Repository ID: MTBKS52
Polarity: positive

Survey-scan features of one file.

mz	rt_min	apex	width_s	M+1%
518.462	15.95	3.5e1	8	-
306.899	15.95	1.8e1	3	-
708.509	15.95	1.2e1	6	-
672.647	15.96	5.6e1	8	-
383.303	15.96	4.8e1	11	-
688.679	15.96	4.8e1	4	-
573.508	15.96	3.0e1	3	-
700.683	15.96	3.0e1	4	-
384.343	15.96	2.4e1	9	-
301.141	15.96	1.2e1	4	-
140.999	15.96	5.0e1	4	-
686.663	15.96	4.0e1	9	-
561.523	15.96	3.4e1	6	-
587.538	15.96	2.8e1	3	-
746.758	15.96	1.4e1	3	-
593.574	15.97	6.3e1	4	-
441.321	15.97	5.6e1	12	-
338.341	15.97	5.5e1	18	-
579.571	15.98	6.8e1	4	-
563.529	15.98	4.8e1	5	-
506.471	15.98	4.4e1	13	-
684.647	15.98	3.9e1	7	-
680.693	15.98	3.5e1	5	-
145.961	15.98	3.4e1	6	-
504.451	15.98	2.8e1	4	-
689.684	15.98	2.4e1	3	-
581.581	15.99	6.6e1	3	-
690.685	15.99	5.7e1	5	-
714.684	15.99	3.9e1	11	-
627.584	15.99	2.7e1	3	-
732.735	15.99	2.5e1	4	-
487.362	15.99	2.2e1	8	-
705.697	15.99	2.0e1	4	-
701.684	15.99	1.8e1	5	-
464.414	15.99	1.8e1	4	-
476.428	15.99	1.4e1	4	-
637.651	16.00	3.7e1	4	-
663.661	16.00	3.7e1	10	-
186.983	16.00	3.2e1	4	-
547.505	16.00	2.9e1	5	-
740.686	16.00	2.0e1	5	-
733.757	16.00	1.5e1	6	-
326.876	16.00	1.1e1	6	-
676.674	16.01	6.1e1	12	-
539.539	16.01	4.4e1	3	-
265.963	16.01	3.9e1	6	-
598.633	16.01	3.3e1	4	-
659.639	16.01	3.0e1	9	-
493.447	16.01	2.2e1	5	-
362.921	16.01	2.1e1	3	-
549.519	16.02	4.6e1	8	-
158.968	16.02	4.5e1	14	-
413.275	16.02	3.4e1	2	-
645.610	16.02	4.2e1	7	-
527.532	16.02	2.5e1	4	-
472.490	16.02	2.4e1	8	-
466.444	16.02	2.2e1	4	-
634.892	16.02	2.1e1	4	-
102.085	16.02	2.1e1	8	-
478.440	16.02	2.1e1	4	-
110.020	16.02	1.7e1	10	-
357.261	16.02	1.1e1	4	-
534.506	16.03	6.9e1	4	50
512.522	16.03	6.4e1	7	-
674.664	16.03	6.3e1	8	-
561.516	16.03	4.7e1	8	-
694.713	16.03	3.6e1	3	-
511.502	16.03	3.5e1	23	-
698.660	16.03	3.2e1	7	-
313.242	16.03	2.0e1	6	-
105.955	16.03	1.4e1	4	-
397.292	16.04	4.8e1	6	-
718.728	16.04	2.8e1	3	-
485.351	16.04	2.4e1	7	-
142.989	16.04	2.2e1	4	-
557.593	16.04	1.9e1	7	-
586.537	16.05	5.8e1	14	-
182.967	16.05	3.8e1	5	-
615.555	16.05	3.5e1	5	-
492.447	16.05	2.8e1	5	-
679.700	16.05	2.8e1	5	-
499.500	16.05	2.0e1	8	-
663.460	16.05	1.6e1	3	-
170.101	16.05	1.5e1	10	-
652.675	16.06	6.4e1	9	-
563.538	16.06	5.2e1	22	-
628.574	16.06	5.0e1	4	-
145.956	16.06	3.5e1	9	-
639.668	16.06	3.2e1	7	-
533.493	16.06	2.6e1	6	-
519.468	16.06	2.0e1	4	-
692.694	16.07	5.4e1	13	-
603.560	16.07	5.4e1	3	-
637.641	16.07	4.8e1	3	-
661.659	16.07	4.5e1	4	-
525.521	16.07	4.1e1	8	-
528.539	16.07	4.0e1	5	-
265.967	16.07	3.2e1	4	-
691.685	16.07	3.1e1	3	-
640.576	16.07	2.8e1	5	-
643.609	16.07	2.7e1	5	-
703.665	16.07	2.7e1	6	-
742.708	16.07	2.0e1	3	-
442.444	16.07	1.4e1	6	-
101.009	16.07	1.0e1	6	-
617.581	16.07	4.7e1	7	-
537.514	16.07	4.3e1	10	-
673.650	16.07	2.9e1	8	-
560.522	16.08	6.9e1	18	-
535.502	16.08	3.8e1	8	-
677.685	16.08	3.3e1	4	-
483.475	16.08	2.0e1	8	-
656.610	16.09	5.1e1	9	-
675.662	16.09	3.9e1	8	-
671.615	16.09	2.8e1	4	-
362.929	16.09	2.3e1	3	-
529.253	16.09	1.4e1	6	-
553.556	16.10	5.7e1	5	-
589.552	16.10	4.0e1	5	-
468.457	16.10	3.3e1	9	-
470.476	16.10	2.9e1	8	-
687.658	16.10	2.8e1	7	-
456.455	16.10	1.6e1	7	-
766.723	16.10	1.2e1	5	-
600.551	16.11	6.2e1	7	-
569.579	16.11	5.8e1	11	-
684.646	16.11	3.9e1	5	-
497.482	16.11	2.5e1	9	-
142.996	16.11	2.0e1	5	-
136.024	16.11	1.5e1	6	-
702.872	16.11	1.2e1	5	-
534.501	16.12	6.7e1	8	-
674.655	16.12	6.3e1	9	-
496.488	16.12	6.0e1	26	-
103.958	16.12	3.4e1	11	-
586.534	16.13	5.3e1	7	-
611.622	16.13	4.5e1	5	-
642.590	16.13	4.5e1	5	-
651.651	16.13	4.5e1	10	-
682.648	16.13	3.8e1	6	-
716.707	16.13	3.0e1	10	-
726.692	16.13	2.3e1	8	-
105.955	16.13	1.2e1	3	-
512.516	16.13	6.1e1	11	-
658.625	16.13	6.1e1	9	-
498.505	16.13	5.5e1	11	-
619.601	16.13	5.3e1	15	-
688.670	16.13	4.9e1	9	-
631.599	16.13	4.2e1	12	-
740.706	16.13	2.7e1	2	-
505.462	16.13	1.8e1	5	-
101.507	16.13	1.2e1	6	-
595.595	16.14	6.8e1	10	-
652.670	16.14	6.3e1	6	-
690.688	16.14	6.2e1	8	-
338.348	16.14	4.9e1	7	-
146.984	16.14	4.6e1	8	-
556.579	16.14	4.6e1	10	-
523.500	16.14	3.4e1	3	-
623.624	16.15	6.2e1	14	-
680.698	16.15	4.6e1	4	-
563.529	16.15	4.3e1	4	-
549.510	16.15	3.8e1	4	-
140.998	16.15	3.6e1	3	-
601.546	16.15	3.5e1	4	-
480.454	16.15	2.8e1	11	-
529.410	16.15	2.2e1	8	-
542.468	16.15	1.9e1	3	-
115.090	16.15	1.5e1	3	-
577.545	16.16	5.9e1	5	-
583.591	16.16	4.5e1	8	-
547.493	16.16	3.2e1	6	-
585.503	16.16	3.0e1	5	-
657.629	16.16	2.3e1	4	-
599.526	16.16	2.0e1	3	-
575.392	16.16	1.4e1	5	-
644.618	16.17	6.6e1	4	-
700.680	16.17	3.5e1	11	-
413.275	16.17	3.4e1	8	-
719.710	16.17	2.1e1	5	-
355.284	16.17	1.9e1	6	-
756.713	16.17	1.5e1	6	-
394.334	16.17	1.0e1	5	-
146.980	16.18	5.2e1	13	-
520.489	16.18	4.8e1	4	-
617.581	16.18	4.6e1	15	-
140.996	16.18	3.7e1	10	-
714.697	16.18	3.0e1	10	54
385.301	16.18	2.1e1	3	-
499.510	16.18	1.9e1	8	-
469.920	16.18	1.9e1	6	-
567.560	16.18	6.8e1	3	-
686.663	16.18	5.0e1	8	-
637.653	16.18	4.8e1	8	-
702.691	16.18	4.3e1	4	-
452.426	16.18	1.7e1	6	-
393.310	16.18	1.6e1	4	-
430.913	16.19	4.9e1	9	-
265.967	16.19	4.0e1	4	-
484.492	16.19	3.0e1	6	44
443.339	16.19	2.8e1	7	-
115.084	16.19	1.3e1	4	-
508.485	16.20	5.9e1	22	48
704.703	16.20	3.9e1	7	-
413.266	16.20	3.7e1	6	-
597.624	16.20	3.7e1	6	-
521.500	16.20	2.1e1	4	-
545.483	16.20	2.0e1	8	-
609.616	16.21	5.6e1	11	-
577.551	16.21	5.4e1	3	-
601.555	16.21	3.1e1	6	-
399.309	16.21	3.0e1	5	-
605.585	16.22	5.6e1	14	-
642.604	16.22	5.3e1	11	-
563.535	16.22	4.5e1	7	-
103.957	16.22	3.1e1	21	-
715.690	16.22	2.2e1	3	-
464.424	16.22	1.6e1	5	-
170.100	16.22	1.5e1	5	-
503.444	16.22	1.1e1	5	-
635.625	16.23	5.3e1	15	-
430.922	16.23	4.4e1	3	-
694.700	16.23	3.5e1	5	-
525.517	16.23	3.5e1	4	-
657.618	16.23	2.5e1	4	-
468.454	16.23	2.0e1	5	-
593.588	16.24	6.9e1	4	-
581.578	16.24	6.6e1	8	-
628.587	16.24	6.3e1	12	-
691.700	16.24	2.9e1	6	-
492.454	16.24	2.8e1	5	-
679.704	16.24	2.6e1	4	-
504.449	16.24	2.3e1	9	-
385.287	16.24	2.0e1	3	-
559.879	16.24	1.3e1	4	-
674.665	16.24	5.9e1	9	-
649.650	16.24	4.9e1	3	-
661.644	16.24	4.3e1	13	-
720.722	16.24	3.2e1	6	-
186.985	16.24	3.2e1	6	-
129.990	16.24	2.5e1	8	-
599.534	16.24	2.4e1	4	-
614.564	16.25	5.9e1	18	58
553.550	16.25	5.3e1	11	-
572.511	16.25	4.6e1	7	-
484.483	16.25	4.5e1	4	-
700.665	16.25	3.6e1	7	-
718.736	16.25	2.7e1	4	-
182.964	16.25	2.3e1	5	-
768.750	16.25	1.4e1	5	-
510.497	16.26	6.1e1	8	-
598.604	16.26	5.0e1	3	-
642.588	16.26	5.0e1	4	-
569.584	16.26	3.7e1	7	-
516.431	16.26	2.5e1	5	-
703.685	16.26	2.5e1	7	-
667.701	16.26	2.2e1	6	-
186.150	16.26	1.8e1	7	-
100.011	16.26	1.4e1	10	-
574.530	16.27	6.5e1	4	-
537.518	16.27	4.6e1	14	-
656.613	16.27	4.1e1	13	-
629.567	16.27	3.3e1	3	-
730.727	16.27	2.5e1	5	-
486.506	16.27	1.9e1	5	-
136.018	16.27	1.8e1	5	-
397.297	16.27	1.7e1	4	-
591.567	16.28	6.9e1	25	-
678.686	16.28	5.8e1	12	-
672.642	16.28	5.2e1	10	-
542.556	16.28	4.9e1	8	-
589.544	16.28	4.5e1	22	-
611.631	16.28	3.6e1	5	-
615.573	16.28	2.9e1	6	-
456.462	16.28	1.9e1	13	-
457.323	16.28	1.7e1	8	-
102.075	16.28	1.6e1	5	-
551.533	16.29	5.3e1	11	-
520.482	16.29	4.8e1	6	-
541.556	16.29	3.5e1	8	-
498.891	16.29	2.7e1	4	-
513.519	16.29	2.4e1	9	-
519.459	16.29	2.4e1	7	-
469.924	16.29	1.9e1	7	-
734.821	16.29	1.4e1	5	-
507.276	16.29	1.4e1	4	-
560.515	16.29	6.4e1	24	-
567.566	16.29	6.1e1	15	-
506.468	16.29	3.7e1	9	-
716.710	16.29	3.0e1	4	-
742.698	16.29	1.4e1	4	-
110.017	16.29	1.3e1	8	-
575.532	16.30	4.9e1	19	-
549.523	16.30	3.9e1	8	-
651.660	16.30	3.9e1	4	-
645.613	16.30	3.5e1	9	-
659.618	16.30	3.3e1	3	-
533.485	16.30	3.1e1	4	-
499.501	16.30	2.8e1	5	-
141.982	16.30	2.6e1	7	-
570.493	16.30	1.9e1	5	-
357.258	16.30	1.7e1	5	-
647.624	16.31	4.5e1	5	-
413.287	16.31	3.9e1	4	-
542.568	16.31	3.4e1	7	-
691.686	16.31	3.3e1	6	-
613.561	16.31	2.7e1	5	-
693.695	16.31	2.0e1	5	-
673.885	16.31	1.2e1	4	-
143.961	16.32	4.8e1	10	-
146.984	16.32	4.4e1	8	-
555.552	16.32	4.3e1	6	-
692.701	16.32	4.3e1	5	-
561.517	16.32	4.0e1	4	-
696.665	16.32	2.9e1	7	-
223.992	16.32	1.6e1	4	-
105.955	16.32	1.3e1	4	-
512.519	16.33	5.7e1	9	-
583.597	16.33	5.1e1	11	-
637.642	16.33	5.0e1	16	-
338.349	16.33	4.4e1	6	-
113.015	16.33	1.0e1	9	-
570.582	16.34	5.8e1	5	-
513.524	16.34	3.2e1	9	-
521.486	16.34	3.1e1	7	-
115.085	16.34	2.4e1	4	-
495.474	16.34	1.9e1	5	-
591.558	16.35	4.9e1	3	-
598.520	16.35	2.5e1	4	-
687.659	16.35	2.1e1	4	-
145.955	16.35	1.9e1	4	-
766.732	16.35	1.3e1	4	-
609.606	16.35	5.7e1	4	-
674.654	16.35	5.3e1	7	-
603.560	16.35	5.1e1	8	-
430.923	16.35	4.7e1	4	-
574.533	16.36	6.4e1	8	-
534.504	16.36	6.3e1	3	-
474.322	16.36	2.7e1	4	-
509.487	16.36	2.7e1	3	-
533.472	16.36	2.7e1	4	-
136.022	16.36	2.3e1	4	-
652.674	16.37	6.4e1	13	-
186.145	16.37	1.6e1	6	-
676.666	16.38	6.2e1	7	-
635.639	16.38	4.6e1	11	-
619.607	16.38	3.9e1	4	-
700.660	16.38	3.4e1	4	-
452.307	16.38	2.8e1	3	-
744.742	16.38	2.0e1	5	-
141.958	16.38	1.5e1	5	-
600.550	16.39	4.5e1	5	-
643.588	16.39	3.0e1	6	-
742.711	16.39	2.0e1	5	-
642.588	16.40	4.4e1	5	-
645.612	16.40	3.7e1	5	-
615.559	16.40	3.4e1	5	-
657.606	16.40	2.9e1	3	-
712.670	16.40	2.8e1	8	-
519.461	16.40	2.5e1	4	-
654.699	16.40	2.2e1	5	-
493.455	16.40	1.5e1	4	-
722.763	16.40	1.4e1	5	-
146.982	16.40	5.5e1	41	-
623.632	16.40	5.5e1	14	-
640.616	16.40	4.8e1	6	-
614.563	16.40	4.4e1	5	-
362.933	16.40	3.8e1	13	-
704.709	16.40	3.7e1	4	-
657.616	16.40	2.5e1	6	-
383.300	16.40	2.0e1	3	-
756.740	16.40	1.7e1	5	-
105.952	16.40	1.4e1	4	-
546.505	16.41	4.6e1	8	-
539.527	16.41	4.5e1	8	-
628.576	16.42	5.5e1	9	-
586.531	16.42	4.6e1	17	-
837.584	16.42	3.3e1	4	-
626.560	16.42	3.0e1	4	-
468.457	16.42	2.2e1	4	-
543.458	16.42	1.5e1	8	-
581.573	16.43	6.6e1	5	-
688.677	16.43	5.6e1	17	-
631.601	16.43	4.6e1	11	-
541.549	16.43	3.0e1	3	-
462.847	16.43	1.5e1	3	-
597.607	16.44	4.6e1	15	-
688.658	16.44	4.4e1	6	-
651.658	16.44	3.6e1	4	-
504.450	16.44	3.0e1	9	-
530.460	16.44	2.6e1	5	-
681.694	16.44	2.5e1	3	-
696.643	16.44	2.5e1	3	-
112.105	16.44	1.2e1	5	-
579.562	16.45	6.0e1	7	-
600.537	16.45	4.4e1	3	-
716.710	16.45	3.6e1	9	-
511.501	16.45	2.9e1	9	-
671.618	16.45	2.6e1	5	-
531.398	16.45	2.5e1	5	-
